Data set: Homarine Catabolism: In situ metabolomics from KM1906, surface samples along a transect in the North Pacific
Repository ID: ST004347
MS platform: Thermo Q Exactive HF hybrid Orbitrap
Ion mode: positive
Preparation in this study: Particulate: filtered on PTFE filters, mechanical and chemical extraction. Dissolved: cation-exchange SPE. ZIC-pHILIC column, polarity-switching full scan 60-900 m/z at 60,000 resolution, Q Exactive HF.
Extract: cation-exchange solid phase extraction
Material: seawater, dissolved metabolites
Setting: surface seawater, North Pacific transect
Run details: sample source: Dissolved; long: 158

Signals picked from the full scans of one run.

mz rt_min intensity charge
68.050 5.97 1.8e4 -
101.080 5.97 1.7e4 -
126.128 5.97 1.6e4 -
424.364 5.97 1.5e4 -
173.130 5.98 2.9e4 -
198.128 5.98 2.4e4 -
98.061 5.98 1.9e4 -
275.278 5.98 1.6e4 -
382.877 5.98 1.5e4 -
189.149 5.98 1.5e4 -
151.110 6.00 2.0e4 -
97.992 6.00 1.6e4 -
312.041 6.01 6.1e4 -
89.080 6.01 3.9e4 -
493.328 6.01 2.1e4 -
359.205 6.01 1.8e4 -
340.348 6.01 1.7e4 -
261.143 6.01 1.6e4 -
136.062 6.01 1.5e4 -
125.091 6.03 5.5e4 -
195.027 6.03 5.1e4 -
437.346 6.03 1.6e4 -
350.326 6.03 1.5e4 -
66.035 6.04 2.4e4 -
302.306 6.04 1.8e4 -
278.203 6.04 1.7e4 -
340.268 6.06 5.5e4 -
142.004 6.06 2.1e4 -
227.201 6.06 2.0e4 -
460.270 6.06 2.0e4 -
200.201 6.06 1.9e4 -
73.040 6.06 1.6e4 -
143.978 6.06 1.5e4 -
163.050 6.07 6.1e4 -
225.135 6.07 2.4e4 -
258.929 6.07 1.9e4 -
240.171 6.07 1.8e4 -
318.301 6.07 1.7e4 -
183.169 6.07 1.6e4 -
164.035 6.07 1.6e4 -
416.374 6.07 1.5e4 -
122.060 6.09 1.7e4 -
338.056 6.11 1.7e4 -
140.959 6.14 6.8e4 -
126.055 6.14 2.1e4 -
180.952 6.14 1.9e4 -
352.047 6.15 2.1e4 -
234.134 6.15 1.9e4 -
212.165 6.15 1.8e4 -
104.107 6.15 1.7e4 -
447.347 6.15 1.5e4 -
181.122 6.17 2.5e4 -
259.170 6.17 1.7e4 -
278.212 6.17 1.6e4 -
164.107 6.17 1.5e4 -
71.050 6.18 1.8e4 -
136.051 6.18 1.6e4 -
183.149 6.18 1.5e4 -
428.276 6.18 1.5e4 -
222.149 6.22 1.6e4 -
185.154 6.22 1.5e4 -
113.060 6.23 1.9e4 -
172.170 6.23 1.5e4 -
151.097 6.25 2.6e4 -
89.060 6.26 1.6e4 -
100.040 6.26 1.5e4 -
208.181 6.28 1.5e4 -
358.234 6.31 1.6e4 -
166.050 6.32 6.6e4 -
258.279 6.32 1.7e4 -
148.097 6.34 2.0e4 -
304.285 6.34 1.7e4 -
170.154 6.34 1.7e4 -
456.884 6.34 1.6e4 -
208.170 6.36 2.2e4 -
316.285 6.37 2.0e4 -
209.154 6.37 1.7e4 -
239.128 6.37 1.6e4 -
121.101 6.37 1.5e4 -
188.032 6.39 3.6e4 -
334.311 6.39 2.1e4 -
218.212 6.39 1.8e4 -
432.238 6.39 1.6e4 -
264.160 6.40 2.0e4 -
209.013 6.40 1.9e4 -
199.049 6.40 1.7e4 -
216.160 6.40 1.6e4 -
275.175 6.40 1.6e4 -
96.056 6.42 3.4e4 -
315.301 6.45 4.3e4 -
289.249 6.45 2.7e4 -
153.077 6.45 2.1e4 -
150.128 6.45 1.8e4 -
137.057 6.45 1.7e4 -
230.065 6.45 1.5e4 -
198.113 6.45 1.4e4 -
84.045 6.46 1.5e4 -
188.948 6.46 1.5e4 -
148.039 6.48 3.4e4 -
216.095 6.48 3.3e4 -
128.144 6.48 1.7e4 -
234.206 6.48 1.5e4 -
151.109 6.50 2.0e4 -
98.061 6.50 1.8e4 -
121.101 6.50 1.6e4 -
125.060 6.50 1.5e4 -
85.051 6.51 3.2e4 -
106.066 6.51 2.0e4 -
401.888 6.51 1.9e4 -
97.051 6.51 1.7e4 -
153.127 6.51 1.7e4 -
319.055 6.51 1.6e4 -
168.946 6.51 1.6e4 -
211.108 6.53 5.7e4 -
181.015 6.53 1.6e4 -
366.373 6.53 1.4e4 -
166.975 6.54 1.5e4 -
203.103 6.54 1.5e4 -
133.097 6.54 1.5e4 -
168.123 6.54 1.4e4 -
143.082 6.54 1.4e4 -
256.166 6.56 3.2e4 -
183.169 6.56 1.7e4 -
148.035 6.56 1.6e4 -
213.114 6.56 1.5e4 -
88.096 6.56 1.4e4 -
140.034 6.57 3.7e4 -
202.217 6.57 1.5e4 -
243.055 6.59 2.5e4 -
109.065 6.59 1.6e4 -
416.374 6.59 1.5e4 -
126.128 6.59 1.5e4 -
132.066 6.60 1.8e4 -
189.149 6.60 1.6e4 -
137.107 6.62 2.0e4 -
482.406 6.62 1.9e4 -
234.918 6.62 1.5e4 -
114.055 6.64 2.6e4 -
469.939 6.64 1.6e4 -
115.076 6.64 1.6e4 -
137.046 6.65 6.1e4 -
142.086 6.65 2.5e4 -
256.059 6.65 1.7e4 -
150.027 6.67 3.2e4 -
262.144 6.67 2.8e4 -
164.107 6.67 1.5e4 -
166.086 6.68 1.7e4 -
284.295 6.68 1.5e4 -
227.212 6.70 1.7e4 -
165.033 6.70 1.5e4 -
180.102 6.71 1.8e4 -
157.170 6.73 1.9e4 -
113.060 6.74 2.0e4 -
228.123 6.74 1.8e4 -
132.121 6.74 1.7e4 -
100.040 6.74 1.7e4 -
273.254 6.74 1.6e4 -
211.083 6.76 2.6e4 -
126.092 6.76 1.7e4 -
181.015 6.76 1.7e4 -
144.102 6.78 7.5e4 -
446.991 6.78 1.7e4 -
73.066 6.78 1.7e4 -
208.181 6.79 1.9e4 -
151.112 6.79 1.5e4 -
288.011 6.79 1.5e4 -
269.057 6.81 4.9e4 -
154.050 6.81 2.8e4 -
468.973 6.82 2.3e4 -
242.223 6.82 2.2e4 -
95.019 6.82 1.7e4 -
144.077 6.82 1.5e4 -
285.973 6.85 3.2e4 -
98.091 6.85 2.0e4 -
118.052 6.87 4.2e4 -
492.049 6.89 1.8e4 -
330.958 6.89 1.6e4 -
136.076 6.90 1.9e4 -
188.128 6.92 2.5e4 -
200.201 6.92 1.9e4 -
196.081 6.92 1.6e4 -
230.065 6.92 1.5e4 -
211.170 6.92 1.4e4 -
173.129 6.92 1.4e4 -
118.052 6.93 6.5e4 -
162.113 6.93 2.2e4 -
174.113 6.93 1.9e4 -
275.176 6.93 1.5e4 -
198.113 6.93 1.4e4 -
457.069 6.95 3.6e4 -
155.107 6.95 2.2e4 -
170.118 6.95 2.2e4 -
261.955 6.95 1.8e4 -
105.069 6.95 1.6e4 -
209.154 6.97 1.7e4 -
251.223 6.98 1.9e4 -
192.139 6.98 1.7e4 -
155.090 7.00 3.4e4 -
153.091 7.01 2.3e4 -
151.112 7.01 2.1e4 -
